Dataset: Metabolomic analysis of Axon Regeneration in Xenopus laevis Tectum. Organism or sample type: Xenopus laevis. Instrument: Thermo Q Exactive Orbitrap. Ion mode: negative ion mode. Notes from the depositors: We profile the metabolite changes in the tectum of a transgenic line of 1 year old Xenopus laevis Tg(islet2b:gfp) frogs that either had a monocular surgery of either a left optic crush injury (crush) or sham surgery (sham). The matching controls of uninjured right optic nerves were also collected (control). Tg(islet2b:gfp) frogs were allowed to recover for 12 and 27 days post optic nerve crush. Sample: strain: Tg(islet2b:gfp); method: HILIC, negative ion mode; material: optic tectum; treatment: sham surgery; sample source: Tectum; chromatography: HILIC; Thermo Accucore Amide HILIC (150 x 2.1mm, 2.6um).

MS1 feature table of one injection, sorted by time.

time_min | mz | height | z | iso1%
2.07 | 286.073 | 3.5e3 | - | -
2.07 | 87.728 | 3.5e3 | - | -
2.07 | 209.004 | 3.5e3 | - | -
2.07 | 395.176 | 3.2e3 | - | -
2.07 | 199.921 | 3.2e3 | - | -
2.07 | 419.221 | 3.0e3 | - | -
2.07 | 148.906 | 3.0e3 | - | -
2.07 | 218.088 | 3.0e3 | - | -
2.07 | 172.064 | 2.9e3 | - | -
2.07 | 141.894 | 2.7e3 | - | -
2.07 | 202.870 | 2.4e3 | - | -
2.07 | 233.112 | 2.3e3 | - | -
2.07 | 405.205 | 2.3e3 | - | -
2.07 | 144.056 | 2.2e3 | - | -
2.07 | 392.187 | 2.2e3 | - | -
2.09 | 168.989 | 4.0e4 | - | -
2.09 | 105.959 | 3.6e4 | - | -
2.09 | 177.865 | 3.1e4 | - | -
2.09 | 167.836 | 3.0e4 | - | -
2.09 | 138.005 | 2.6e4 | - | -
2.09 | 118.004 | 2.1e4 | - | -
2.09 | 244.807 | 1.2e4 | - | -
2.09 | 158.870 | 8.3e3 | - | -
2.09 | 100.904 | 6.5e3 | - | -
2.09 | 224.077 | 5.2e3 | - | -
2.11 | 164.004 | 4.7e4 | - | -
2.11 | 219.097 | 4.5e4 | - | -
2.11 | 159.869 | 3.8e4 | - | -
2.11 | 82.953 | 3.7e4 | - | -
2.11 | 196.811 | 3.6e4 | - | -
2.11 | 439.685 | 3.0e4 | - | -
2.11 | 170.870 | 2.9e4 | - | -
2.11 | 441.682 | 2.8e4 | - | -
2.11 | 158.846 | 2.4e4 | - | -
2.11 | 180.899 | 2.4e4 | - | -
2.11 | 135.970 | 2.2e4 | - | -
2.11 | 144.894 | 2.0e4 | - | -
2.11 | 443.679 | 1.7e4 | - | -
2.11 | 186.001 | 1.7e4 | - | -
2.11 | 102.956 | 1.6e4 | - | -
2.11 | 224.803 | 1.6e4 | - | -
2.11 | 250.112 | 1.6e4 | 1 | 13
2.11 | 262.976 | 1.6e4 | - | -
2.11 | 172.867 | 1.4e4 | - | -
2.11 | 144.893 | 1.4e4 | - | -
2.11 | 98.906 | 1.2e4 | - | -
2.11 | 189.931 | 9.5e3 | - | -
2.11 | 195.806 | 8.7e3 | - | -
2.11 | 264.935 | 8.6e3 | - | -
2.11 | 445.676 | 7.8e3 | - | -
2.11 | 209.061 | 6.2e3 | - | -
2.11 | 222.811 | 5.8e3 | - | -
2.11 | 467.716 | 5.8e3 | - | -
2.11 | 277.131 | 5.8e3 | - | -
2.11 | 263.115 | 5.5e3 | - | -
2.11 | 504.711 | 4.9e3 | - | -
2.11 | 124.954 | 4.8e3 | - | -
2.11 | 154.923 | 4.6e3 | - | -
2.11 | 195.816 | 4.3e3 | - | -
2.11 | 180.813 | 4.3e3 | - | -
2.11 | 181.837 | 4.2e3 | - | -
2.11 | 436.072 | 4.0e3 | - | -
2.11 | 253.827 | 3.8e3 | - | -
2.11 | 174.088 | 3.4e3 | - | -
2.11 | 141.867 | 3.3e3 | - | -
2.11 | 156.873 | 3.0e3 | - | -
2.11 | 256.822 | 2.9e3 | - | -
2.11 | 432.097 | 2.9e3 | - | -
2.11 | 188.933 | 2.8e3 | - | -
2.11 | 211.058 | 2.3e3 | - | -
2.11 | 789.552 | 2.3e3 | - | -
2.11 | 435.692 | 2.0e3 | - | -
2.11 | 348.010 | 1.9e3 | - | -
2.12 | 255.822 | 5.4e4 | - | -
2.12 | 189.858 | 4.3e4 | - | -
2.12 | 190.928 | 3.9e4 | - | -
2.12 | 128.959 | 2.8e4 | - | -
2.12 | 248.961 | 2.4e4 | - | -
2.12 | 259.816 | 1.8e4 | - | -
2.12 | 172.083 | 1.5e4 | - | -
2.12 | 172.090 | 1.5e4 | - | -
2.12 | 231.932 | 1.1e4 | - | -
2.12 | 197.803 | 1.0e4 | - | -
2.12 | 146.938 | 8.5e3 | - | -
2.12 | 384.936 | 7.5e3 | - | -
2.12 | 182.896 | 7.3e3 | - | -
2.12 | 215.868 | 5.5e3 | - | -
2.12 | 159.844 | 5.2e3 | - | -
2.12 | 471.710 | 5.1e3 | - | -
2.12 | 126.880 | 4.7e3 | - | -
2.12 | 225.897 | 4.5e3 | - | -
2.12 | 288.088 | 4.3e3 | - | -
2.12 | 308.964 | 4.2e3 | - | -
2.12 | 258.819 | 3.2e3 | - | -
2.12 | 222.830 | 2.6e3 | - | -
2.12 | 332.123 | 2.4e3 | - | -
2.12 | 91.876 | 2.3e3 | - | -
2.12 | 224.827 | 2.3e3 | - | -
2.12 | 261.144 | 1.8e3 | - | -
2.14 | 68.994 | 4.2e4 | - | -
2.16 | 164.835 | 5.1e4 | - | -
2.16 | 165.902 | 5.3e3 | - | -
2.16 | 100.903 | 3.8e3 | - | -
2.16 | 211.831 | 3.2e3 | - | -
2.16 | 194.924 | 3.0e3 | - | -
2.16 | 91.011 | 2.8e3 | - | -
2.16 | 112.996 | 2.6e3 | - | -
2.16 | 220.100 | 2.2e3 | - | -
2.18 | 82.953 | 5.2e4 | - | -
2.18 | 180.972 | 4.3e4 | - | -
2.18 | 258.985 | 1.8e4 | 1 | 8
2.18 | 316.948 | 1.3e4 | - | -
2.18 | 129.975 | 1.1e4 | - | -
2.18 | 196.946 | 9.7e3 | - | -
2.18 | 90.994 | 5.3e3 | - | -
2.18 | 118.930 | 4.8e3 | - | -
2.18 | 162.835 | 4.2e3 | - | -
2.18 | 130.956 | 3.6e3 | - | -
2.18 | 255.882 | 2.7e3 | - | -
2.18 | 107.955 | 2.6e3 | - | -
2.18 | 136.864 | 2.4e3 | - | -
2.19 | 181.860 | 8.1e3 | - | -
2.23 | 159.869 | 1.9e4 | - | -
2.23 | 191.889 | 2.0e3 | - | -
2.25 | 160.994 | 2.5e3 | - | -
2.26 | 512.296 | 2.5e3 | - | -
2.26 | 113.002 | 2.4e3 | - | -
2.26 | 87.728 | 2.4e3 | - | -
2.26 | 141.894 | 2.3e3 | - | -
2.28 | 123.901 | 3.7e4 | - | -
2.28 | 196.811 | 2.9e4 | - | -
2.28 | 164.004 | 2.7e4 | - | -
2.28 | 158.846 | 2.4e4 | - | -
2.28 | 135.970 | 2.3e4 | - | -
2.28 | 178.815 | 1.4e4 | - | -
2.28 | 166.832 | 1.1e4 | - | -
2.28 | 189.931 | 1.0e4 | - | -
2.28 | 231.932 | 9.9e3 | - | -
2.28 | 226.801 | 5.7e3 | - | -
2.28 | 161.849 | 5.1e3 | - | -
2.28 | 177.844 | 4.7e3 | - | -
2.28 | 239.760 | 4.6e3 | - | -
2.28 | 199.800 | 4.5e3 | - | -
2.28 | 219.090 | 4.1e3 | - | -
2.28 | 423.223 | 3.7e3 | - | -
2.28 | 231.984 | 2.4e3 | - | -
2.28 | 87.730 | 2.3e3 | - | -
2.28 | 502.714 | 2.0e3 | - | -
2.28 | 452.923 | 1.9e3 | - | -
2.30 | 128.959 | 5.3e4 | - | -
2.30 | 305.963 | 5.0e4 | - | -
2.30 | 190.928 | 4.9e4 | - | -
2.30 | 180.972 | 4.7e4 | - | -
2.30 | 189.858 | 4.2e4 | - | -
2.30 | 107.993 | 3.9e4 | - | -
2.30 | 441.682 | 3.3e4 | - | -
2.30 | 84.950 | 3.3e4 | - | -
2.30 | 439.685 | 3.3e4 | - | -
2.30 | 248.961 | 2.8e4 | - | -
2.30 | 180.899 | 2.6e4 | - | -
2.30 | 102.956 | 2.6e4 | - | -
2.30 | 443.679 | 2.0e4 | - | -
2.30 | 259.816 | 1.8e4 | - | -
2.30 | 437.688 | 1.7e4 | - | -
2.30 | 129.975 | 1.3e4 | - | -
2.30 | 325.185 | 1.3e4 | - | -
2.30 | 176.817 | 1.3e4 | - | -
2.30 | 316.948 | 1.2e4 | - | -
2.30 | 163.839 | 1.2e4 | - | -
2.30 | 196.947 | 1.2e4 | - | -
2.30 | 179.902 | 9.5e3 | - | -
2.30 | 104.953 | 8.9e3 | - | -
2.30 | 264.935 | 8.5e3 | - | -
2.30 | 311.169 | 8.1e3 | - | -
2.30 | 105.018 | 7.7e3 | - | -
2.30 | 182.896 | 7.5e3 | - | -
2.30 | 332.922 | 6.3e3 | - | -
2.30 | 203.844 | 6.3e3 | - | -
2.30 | 163.846 | 4.6e3 | - | -
2.30 | 144.923 | 4.4e3 | - | -
2.30 | 288.088 | 3.5e3 | - | -
2.30 | 87.721 | 3.5e3 | - | -
2.30 | 197.889 | 3.2e3 | - | -
2.30 | 126.979 | 2.5e3 | - | -
2.30 | 234.761 | 2.4e3 | - | -
2.30 | 197.963 | 2.3e3 | - | -
2.37 | 445.676 | 6.7e3 | - | -
2.37 | 172.111 | 4.4e3 | - | -
2.37 | 172.063 | 4.1e3 | - | -
2.37 | 112.997 | 3.0e3 | - | -
2.37 | 300.032 | 2.9e3 | - | -
2.37 | 172.066 | 2.0e3 | - | -
2.37 | 156.872 | 1.9e3 | - | -
2.38 | 257.819 | 5.0e4 | - | -
2.38 | 190.928 | 3.3e4 | - | -
2.38 | 173.084 | 2.8e4 | - | -
2.38 | 180.899 | 1.7e4 | - | -
2.38 | 259.817 | 1.6e4 | - | -
2.38 | 383.158 | 1.6e4 | - | -
2.38 | 174.094 | 1.5e4 | - | -
